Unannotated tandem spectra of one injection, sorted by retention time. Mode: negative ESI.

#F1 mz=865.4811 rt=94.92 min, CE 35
536.871 36
563.398 46
571.380 32
603.274 43
605.691 33
641.541 40
665.262 23
706.777 43
719.600 48
770.284 26
803.939 47
810.283 31
818.490 42
819.618 92
820.705 84
830.493 26
846.500 100
847.734 62

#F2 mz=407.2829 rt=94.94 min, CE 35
389.327 100

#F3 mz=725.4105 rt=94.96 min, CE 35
249.224 4
447.285 5
679.348 100

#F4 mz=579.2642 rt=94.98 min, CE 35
166.819 10
209.005 6
210.233 4
226.989 89
228.015 14
301.159 100
302.085 14
319.159 5
381.155 6
517.355 5
523.462 4
535.686 6
536.487 11
537.422 6
544.173 6
561.458 12
562.502 16
576.238 5

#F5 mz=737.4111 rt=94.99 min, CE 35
692.306 100
692.942 3

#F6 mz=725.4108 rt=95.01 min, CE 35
447.293 4
679.237 100
707.226 8

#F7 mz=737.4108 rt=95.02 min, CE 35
691.259 100

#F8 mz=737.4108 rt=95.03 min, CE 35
691.105 4
692.356 100

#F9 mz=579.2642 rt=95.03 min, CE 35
167.051 5
209.063 9
227.019 100
228.061 8
277.330 18
301.152 72
302.188 9
319.150 7
381.252 4
535.784 4
561.680 4
562.739 6

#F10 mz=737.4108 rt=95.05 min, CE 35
459.233 3
691.315 100

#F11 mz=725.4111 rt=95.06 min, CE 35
279.138 3
429.280 6
447.371 5
679.253 100
681.238 4
707.125 10

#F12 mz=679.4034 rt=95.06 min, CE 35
211.261 100
249.263 95
253.227 10
337.192 4
401.364 4
415.391 7
429.325 58
443.489 5
447.268 83
451.291 5
485.136 8
539.334 9
557.248 8
615.320 30
633.253 28
635.271 70
637.627 4
661.349 10

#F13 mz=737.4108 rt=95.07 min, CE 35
691.336 8
692.312 100

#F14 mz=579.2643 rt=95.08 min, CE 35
167.046 11
209.022 8
218.998 3
227.064 100
227.974 20
301.190 78
302.218 9
319.038 6
471.398 5
493.701 4
517.409 4
535.472 5
536.325 5
537.775 6
561.568 9
562.303 7

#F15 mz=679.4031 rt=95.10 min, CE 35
211.076 100
249.300 74
253.192 8
398.426 5
415.353 16
429.359 47
447.308 71
485.281 16
499.355 5
539.507 5
557.429 6
575.396 5
605.254 6
615.299 11
632.164 9
633.268 25
635.336 76
661.672 11

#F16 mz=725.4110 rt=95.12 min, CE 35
277.842 8
316.386 10
386.144 6
429.348 14
475.857 6
480.396 6
515.581 11
580.521 7
588.166 7
602.505 7
639.895 8
679.347 44
680.461 100
683.388 17
707.741 49
708.948 27
709.654 15
711.595 11

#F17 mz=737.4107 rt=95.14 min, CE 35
279.257 4
693.326 100

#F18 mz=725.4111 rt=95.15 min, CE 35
269.231 16
373.290 15
387.739 19
395.416 10
401.042 10
492.490 8
623.596 23
642.239 10
643.367 13
663.228 15
680.379 100
681.350 44
683.044 22
691.357 61
695.416 30
709.329 37
709.967 17
711.973 15

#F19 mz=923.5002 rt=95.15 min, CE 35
297.182 25
397.133 19
489.389 31
540.203 25
592.461 16
594.592 22
611.417 24
671.459 13
720.278 23
748.574 25
763.073 22
775.738 12
777.645 100
793.921 14
843.710 11
861.219 16
878.940 21
905.454 82

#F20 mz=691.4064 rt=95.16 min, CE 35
205.160 10
223.260 80
249.134 55
411.388 5
427.472 6
441.194 18
459.307 100
485.088 9
605.348 4
619.685 6
631.339 12
644.902 7
645.985 12
647.503 4
654.208 6
655.431 4
661.751 5
670.277 15

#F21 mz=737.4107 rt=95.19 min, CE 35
691.304 7
692.870 31
693.501 100

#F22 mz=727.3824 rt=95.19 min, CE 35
256.149 13
311.000 15
339.261 9
463.407 13
473.130 12
475.108 14
587.786 9
591.424 13
635.692 9
653.454 9
655.521 12
667.416 17
680.375 100
681.419 9
691.320 66
695.797 15
708.426 9
709.297 43

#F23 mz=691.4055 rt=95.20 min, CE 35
195.013 3
205.126 12
223.232 55
235.081 4
249.244 65
413.472 8
427.464 15
437.300 3
441.245 21
459.268 100
485.184 16
581.111 3
587.172 5
621.369 9
644.936 15
663.493 4
672.675 7
673.459 11

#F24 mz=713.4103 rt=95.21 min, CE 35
277.332 64
314.869 8
353.104 9
407.166 8
459.372 28
460.497 7
463.455 6
501.459 9
513.204 11
583.315 7
655.882 6
667.195 100
667.816 7
669.466 7
676.894 8
695.581 39
697.655 7
698.513 7

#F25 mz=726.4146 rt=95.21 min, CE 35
249.257 17
254.069 18
333.361 21
402.354 16
468.410 23
484.331 15
665.561 16
666.570 14
668.980 32
672.859 20
679.678 54
680.508 100
682.185 13
685.014 16
699.308 18
708.271 41
709.046 40
711.890 42

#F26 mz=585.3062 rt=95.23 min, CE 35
277.310 100
539.432 3
561.736 3
567.683 4

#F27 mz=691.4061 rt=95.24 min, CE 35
223.148 64
249.275 54
253.022 10
255.293 4
309.182 4
349.049 3
401.189 3
411.437 4
427.450 8
441.233 27
459.246 100
485.152 12
493.303 4
587.718 4
629.593 4
672.854 9
673.601 7

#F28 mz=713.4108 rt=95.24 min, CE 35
249.211 8
277.299 34
386.994 20
390.340 8
459.372 42
460.160 10
465.428 15
475.329 7
476.238 9
541.728 9
593.312 6
666.625 20
667.294 100
669.673 13
694.619 17
695.402 8
696.264 8
697.289 7

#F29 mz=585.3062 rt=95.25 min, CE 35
268.016 4
277.287 100
430.832 5
462.737 4
487.589 5
497.388 3
524.600 4
540.274 5
550.443 6
567.302 9
569.263 14

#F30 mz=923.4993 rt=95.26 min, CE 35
453.938 28
494.081 28
507.475 49
597.405 40
623.780 38
651.495 36
713.611 28
777.528 100
778.231 34
827.640 43
839.072 26
859.968 28
861.799 28
867.741 38
879.110 79
893.934 82
905.590 75
906.958 33

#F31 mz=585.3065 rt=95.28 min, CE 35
277.245 100

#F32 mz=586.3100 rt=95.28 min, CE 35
277.286 100
278.246 17
568.318 4
569.203 7

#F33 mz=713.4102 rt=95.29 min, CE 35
289.301 6
441.354 5
445.358 7
456.492 5
457.404 7
459.299 55
460.377 23
513.270 5
584.911 5
624.629 5
638.533 8
657.519 6
667.100 100
689.735 7
692.645 9
695.190 18
696.219 6
697.559 5

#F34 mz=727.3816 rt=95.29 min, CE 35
405.376 27
415.369 33
417.417 23
459.172 67
563.267 40
569.385 44
612.266 30
613.429 37
619.847 32
636.005 26
666.547 30
669.217 24
682.443 100
683.791 58
690.822 25
691.438 90
692.512 70
710.562 89

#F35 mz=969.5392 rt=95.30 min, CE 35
359.270 29
380.063 21
387.341 36
397.176 29
494.313 17
565.656 23
755.842 66
757.918 36
839.728 52
897.439 21
909.528 60
922.810 13
924.861 46
927.153 100
947.135 48
948.729 9
952.493 12

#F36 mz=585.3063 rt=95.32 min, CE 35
277.239 100
291.326 4

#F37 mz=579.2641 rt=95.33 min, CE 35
167.013 5
209.113 9
227.014 100
301.129 76
319.229 6
561.723 4

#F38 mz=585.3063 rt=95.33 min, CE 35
277.250 100
278.312 38

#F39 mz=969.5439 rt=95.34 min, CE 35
608.390 35
690.348 28
723.163 28
738.141 48
744.854 19
763.275 42
800.804 53
804.539 81
826.063 9
854.248 84
893.591 36
907.773 40
909.888 28
924.578 39
927.747 21
951.317 100
951.944 15

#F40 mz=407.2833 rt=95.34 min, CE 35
343.459 4
389.347 100

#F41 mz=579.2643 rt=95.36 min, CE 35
209.049 13
227.033 100
277.254 15
301.125 76
523.373 4
561.679 4

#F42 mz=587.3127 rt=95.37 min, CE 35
241.236 8
277.315 100
278.249 71
279.287 21
320.112 9
456.412 6
471.131 4
478.031 4
503.284 3
515.158 5
533.461 3
540.432 3
541.266 12
543.401 4
551.562 4
569.437 33
570.174 10
587.316 16

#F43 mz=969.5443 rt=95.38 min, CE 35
383.879 22
649.285 13
671.236 16
690.506 15
785.227 12
793.694 11
825.004 11
855.914 27
868.244 23
904.976 58
907.624 13
909.340 17
923.036 13
933.214 49
942.539 12
950.121 10
951.749 100
952.565 81

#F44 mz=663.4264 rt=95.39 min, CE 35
291.247 4
483.288 15
493.532 4
501.469 6
523.398 21
541.312 31
559.394 68
579.467 100
599.290 58
608.764 6
613.642 5
617.453 70
618.880 8
619.588 6
627.251 16
634.807 12
644.781 27
645.647 8

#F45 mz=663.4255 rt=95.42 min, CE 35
458.896 4
475.298 7
483.521 21
501.117 5
523.335 5
541.481 23
557.342 4
559.348 53
579.421 100
599.175 6
599.819 6
601.728 10
604.628 8
616.691 7
617.398 85
627.659 6
643.241 6
645.310 53

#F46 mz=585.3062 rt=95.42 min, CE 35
269.086 3
278.334 100
292.170 5
319.961 4
362.322 4
454.479 4
471.307 4
513.434 4
527.260 6
533.607 4
541.173 11
543.290 8
545.284 4
569.293 12

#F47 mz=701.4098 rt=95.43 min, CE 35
249.132 13
341.380 5
391.091 5
395.344 6
443.358 4
447.473 21
513.068 5
601.402 7
616.369 4
655.279 100
656.110 5
665.272 4
668.972 5
683.070 7
683.847 51
684.672 22
685.773 12
686.898 20

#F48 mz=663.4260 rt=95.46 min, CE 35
389.288 8
427.680 6
437.114 5
445.453 5
483.517 15
501.232 9
523.531 23
539.293 4
541.122 40
559.367 72
579.350 79
587.532 5
599.309 18
604.452 4
609.392 4
617.378 100
645.152 14
647.318 4

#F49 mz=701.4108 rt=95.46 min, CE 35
249.245 5
299.073 5
389.251 9
445.400 5
447.333 42
449.381 12
463.368 4
465.495 15
531.337 8
604.313 5
613.682 6
638.368 7
655.231 100
657.601 5
683.691 57
684.844 16
685.785 27
686.704 15

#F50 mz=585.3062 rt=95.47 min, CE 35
207.104 6
278.294 100
292.121 12
305.350 3
319.391 3
405.280 7
409.064 5
513.082 12
524.283 3
528.987 4
530.575 7
543.120 4
569.350 31
570.200 8

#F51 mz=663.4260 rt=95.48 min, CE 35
411.180 14
448.395 9
484.025 11
502.034 34
541.254 12
541.961 15
542.561 40
560.294 56
579.966 12
580.566 41
600.181 10
616.863 14
618.350 100
634.334 10
645.438 12
646.425 22
647.091 19
649.414 30

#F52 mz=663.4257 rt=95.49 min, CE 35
385.150 14
388.433 10
389.743 10
445.704 13
446.536 11
483.907 23
501.274 9
524.235 25
542.467 53
559.542 20
560.324 78
579.919 18
599.902 15
617.788 67
618.514 100
646.104 24
646.970 14
649.141 12

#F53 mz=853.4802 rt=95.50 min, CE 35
539.326 12
549.163 13
563.121 11
579.515 22
596.412 10
643.633 17
653.455 21
671.440 18
698.267 13
718.452 11
756.495 15
763.432 19
796.409 15
806.728 81
807.331 100
821.442 15
825.083 21
834.637 14

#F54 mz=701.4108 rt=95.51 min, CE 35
385.668 6
391.339 12
393.339 6
447.727 37
448.483 14
463.185 5
465.750 11
551.887 6
595.710 5
615.306 13
617.480 5
655.151 100
655.826 9
657.767 7
683.651 36
684.688 35
685.813 36
686.664 20

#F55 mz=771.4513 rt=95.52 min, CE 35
321.049 17
411.067 21
447.521 10
463.555 15
552.471 19
578.204 18
600.620 13
636.099 27
643.403 10
661.514 11
675.094 20
699.758 19
708.325 18
708.955 15
725.141 100
726.789 11
753.567 54
754.202 10

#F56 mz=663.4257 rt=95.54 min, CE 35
446.171 11
483.409 6
484.456 8
490.185 5
502.460 11
524.674 10
541.893 6
542.519 26
560.218 65
560.878 5
580.537 17
599.122 6
600.511 34
610.304 6
618.313 100
619.655 6
646.306 5
648.753 12

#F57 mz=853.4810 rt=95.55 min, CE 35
309.685 13
367.310 5
539.566 3
546.698 3
553.100 9
567.196 3
582.939 4
653.300 5
658.814 4
765.600 6
766.822 11
774.969 10
788.965 12
807.278 100
809.687 8
835.460 4

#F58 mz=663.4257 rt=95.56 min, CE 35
385.361 15
411.236 17
485.678 11
502.772 13
503.488 23
543.496 21
561.518 43
577.598 13
581.569 25
587.037 10
593.211 18
599.456 17
601.578 33
619.119 100
621.308 58
647.002 20
647.622 19
649.070 11

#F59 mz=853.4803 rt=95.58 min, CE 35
346.150 12
379.190 24
481.344 14
502.099 21
521.975 28
535.325 17
593.404 11
597.416 12
652.644 17
683.237 21
689.636 16
765.340 20
799.084 21
806.650 34
807.438 100
816.954 15
835.456 31
837.314 16

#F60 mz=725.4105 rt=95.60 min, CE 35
277.170 10
314.922 4
419.124 7
463.543 7
531.307 6
552.626 4
573.305 10
579.536 6
640.976 4
645.632 4
664.709 3
679.213 100
680.767 10
686.869 6
696.652 5
703.237 8
706.121 7
707.503 16

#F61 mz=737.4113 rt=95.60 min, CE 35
626.934 3
631.249 3
653.091 4
690.739 13
691.392 100
719.671 5

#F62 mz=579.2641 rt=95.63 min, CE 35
166.874 6
209.036 5
227.047 100
228.129 8
278.288 3
301.172 78
302.133 7
319.136 5
544.465 3
561.508 8
562.453 5

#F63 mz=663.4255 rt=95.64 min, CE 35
351.035 12
411.171 20
446.850 13
503.378 17
525.709 12
541.327 28
560.152 13
561.398 19
581.487 12
583.239 13
601.583 24
607.583 16
618.862 58
619.482 100
621.529 14
629.354 32
647.232 37
649.307 39

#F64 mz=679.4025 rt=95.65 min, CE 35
211.045 33
234.932 3
249.308 21
277.234 54
401.294 16
419.259 6
429.322 13
443.309 4
447.284 9
451.186 6
499.415 3
513.218 12
571.860 4
597.526 4
615.383 10
633.064 12
635.276 100
661.561 8

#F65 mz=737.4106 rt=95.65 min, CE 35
279.206 4
591.565 5
653.324 8
690.764 7
691.424 100
693.240 9
701.258 3
719.069 6

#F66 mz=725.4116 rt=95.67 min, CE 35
277.287 3
419.150 12
429.399 4
462.297 8
471.312 8
558.513 4
563.394 10
575.389 3
579.625 8
637.754 5
639.767 10
652.334 8
653.663 3
679.235 100
681.200 10
689.679 17
705.651 3
707.454 27

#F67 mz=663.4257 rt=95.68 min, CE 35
389.357 8
452.065 8
483.670 18
502.235 10
503.265 9
535.522 12
543.309 18
561.278 23
577.213 8
583.428 14
593.435 7
601.192 18
617.675 9
619.276 100
621.343 34
647.177 29
648.332 14
649.317 12

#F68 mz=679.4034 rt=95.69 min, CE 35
211.227 18
253.222 4
277.287 69
401.235 16
419.092 10
429.214 7
447.344 12
451.323 4
513.186 19
557.411 6
597.400 4
605.216 4
615.280 17
631.418 4
633.246 8
635.387 100
660.771 5
661.635 11

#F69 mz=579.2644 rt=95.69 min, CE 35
166.957 5
209.086 9
226.964 100
228.058 6
277.321 7
301.091 56
302.187 17
319.173 3
381.134 6
517.831 6
534.221 7
536.348 5
562.872 8

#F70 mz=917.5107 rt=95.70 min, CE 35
431.303 98
519.294 30
625.560 73
664.918 27
721.274 33
753.467 84
771.484 45
775.834 17
801.466 19
825.615 51
829.015 100
843.430 25
871.153 58
872.422 93
873.500 53
881.459 42
899.624 23
903.175 59

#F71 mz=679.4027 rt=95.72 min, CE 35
211.183 23
249.149 25
253.164 5
277.326 100
401.378 22
415.499 8
419.249 11
447.341 23
451.460 5
499.408 6
513.195 11
539.351 6
557.058 7
597.274 5
599.575 6
615.429 36
633.054 23
635.315 96

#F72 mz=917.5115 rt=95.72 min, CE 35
345.217 39
555.044 7
612.891 15
639.407 15
689.467 21
729.195 15
753.743 22
771.365 42
829.507 10
841.796 8
843.454 59
854.194 10
871.534 10
872.815 100
881.686 31
890.660 10
897.184 9
899.402 8

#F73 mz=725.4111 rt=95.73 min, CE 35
251.214 11
279.267 5
351.341 8
572.478 5
583.732 9
589.243 5
626.432 8
631.491 7
636.641 5
663.710 5
672.333 11
679.270 100
680.380 78
681.354 10
688.572 5
694.801 6
707.819 38
708.512 24

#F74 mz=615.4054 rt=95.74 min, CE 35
293.244 5
389.332 7
395.866 5
407.451 11
416.237 5
443.208 5
445.495 5
455.153 8
471.348 5
497.314 5
499.461 8
527.472 5
539.578 22
557.484 34
579.594 44
597.485 100
598.385 8
600.230 8

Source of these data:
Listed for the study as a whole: Petroselinum crispum, blank sample
Acquired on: LTQ-FT (Thermo Fisher Scientific)
Run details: tissue: shoot; treatment: cultivation shelf grown, 34S labeled; cultivar: Paramount
Project: LC-MS analysis of parsley
Repository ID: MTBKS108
